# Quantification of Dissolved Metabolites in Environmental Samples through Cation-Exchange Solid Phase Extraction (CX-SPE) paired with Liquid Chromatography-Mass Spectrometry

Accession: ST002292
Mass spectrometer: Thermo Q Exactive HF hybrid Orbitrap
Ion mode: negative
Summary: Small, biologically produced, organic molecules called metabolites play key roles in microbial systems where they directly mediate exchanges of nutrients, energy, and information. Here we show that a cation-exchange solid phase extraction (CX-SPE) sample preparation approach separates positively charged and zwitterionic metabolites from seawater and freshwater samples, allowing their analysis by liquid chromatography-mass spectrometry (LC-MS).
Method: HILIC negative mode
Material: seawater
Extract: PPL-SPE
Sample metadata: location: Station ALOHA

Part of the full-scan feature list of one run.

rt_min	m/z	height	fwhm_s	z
3.07	148.062	1.0e5	15	-
3.07	174.067	1.0e5	12	-
3.07	98.035	1.0e5	14	-
3.07	164.046	9.4e4	23	-
3.07	152.046	9.4e4	16	-
3.07	211.074	9.1e4	15	-
3.07	142.040	8.8e4	11	-
3.07	241.084	8.7e4	6	-
3.07	199.073	8.5e4	13	-
3.07	117.045	7.7e4	21	-
3.07	150.030	7.7e4	15	-
3.07	147.031	7.5e4	13	-
3.07	191.057	7.4e4	26	-
3.07	176.057	7.1e4	16	-
3.07	237.089	7.0e4	21	-
3.07	187.073	6.9e4	21	-
3.07	123.019	6.8e4	18	-
3.07	201.089	6.7e4	13	-
3.07	149.083	6.5e4	21	-
3.07	172.051	6.1e4	8	-
3.07	211.062	5.5e4	57	-
3.07	176.094	5.4e4	17	-
3.07	151.051	5.3e4	47	-
3.07	125.071	5.3e4	24	-
3.07	154.062	5.2e4	16	-
3.07	175.098	5.0e4	7	-
3.07	126.030	4.8e4	67	-
3.07	158.035	4.7e4	35	-
3.07	100.998	4.6e4	11	-
3.07	176.046	4.6e4	17	-
3.07	240.101	4.5e4	8	-
3.07	172.070	4.5e4	22	-
3.07	226.085	4.3e4	13	-
3.07	266.116	4.3e4	9	-
3.07	153.066	4.0e4	17	-
3.07	215.068	3.9e4	32	-
3.07	64.006	3.7e4	8	-
3.07	141.066	3.7e4	16	-
3.08	202.073	1.6e5	14	-
3.08	119.024	1.2e5	15	-
3.08	146.035	1.1e5	24	-
3.08	227.105	9.1e4	10	-
3.08	110.043	8.5e4	19	-
3.08	169.052	6.9e4	17	-
3.08	252.101	6.4e4	13	-
3.08	212.131	6.2e4	72	-
3.08	241.109	5.7e4	14	-
3.08	257.116	5.4e4	25	-
3.08	228.205	5.0e4	5	-
3.08	96.044	4.8e4	36	-
3.08	164.057	4.2e4	23	-
3.08	220.084	3.7e4	23	-
3.10	61.001	2.4e5	7	-
3.10	226.010	4.2e4	58	-
3.10	325.094	4.0e4	90	-
3.10	87.019	4.0e4	29	-
3.10	245.104	4.0e4	15	-
3.10	269.249	4.0e4	28	-
3.10	134.972	3.9e4	15	-
3.11	135.030	8.5e4	15	-
3.11	178.073	4.6e4	19	-
3.11	61.010	4.4e4	26	-
3.11	234.100	4.2e4	11	-
3.13	61.027	6.4e4	21	-
3.13	158.126	5.8e4	51	-
3.13	212.877	5.6e4	52	-
3.13	94.996	4.5e4	72	-
3.13	244.084	4.4e4	16	-
3.15	128.054	9.3e4	11	-
3.15	185.154	4.3e4	62	-
3.16	89.013	2.1e5	23	-
3.16	135.067	2.0e5	17	-
3.16	115.029	7.6e4	12	-
3.16	223.073	7.0e4	22	-
3.16	146.046	6.4e4	29	-
3.16	219.088	4.9e4	24	-
3.16	147.056	4.9e4	49	-
3.16	254.104	4.3e4	27	-
3.18	140.046	8.1e4	17	-
3.18	251.114	6.8e4	14	-
3.18	137.046	6.5e4	22	-
3.18	179.057	6.5e4	16	-
3.18	130.057	5.8e4	14	-
3.18	141.091	5.2e4	10	-
3.18	115.050	5.0e4	24	-
3.18	157.012	3.8e4	42	-
3.21	269.067	4.1e4	32	-
3.22	156.056	1.0e5	29	-
3.22	169.052	5.7e4	23	-
3.22	218.105	5.4e4	27	-
3.22	215.105	4.7e4	14	-
3.22	260.130	4.3e4	49	-
3.24	141.055	5.3e4	39	-
3.24	166.014	3.7e4	26	-
3.27	185.009	1.1e5	6	-
3.27	212.017	5.4e4	54	-
3.27	186.113	5.4e4	7	-
3.27	299.078	4.5e4	26	-
3.27	127.076	4.3e4	11	-
3.29	198.954	4.7e4	21	-
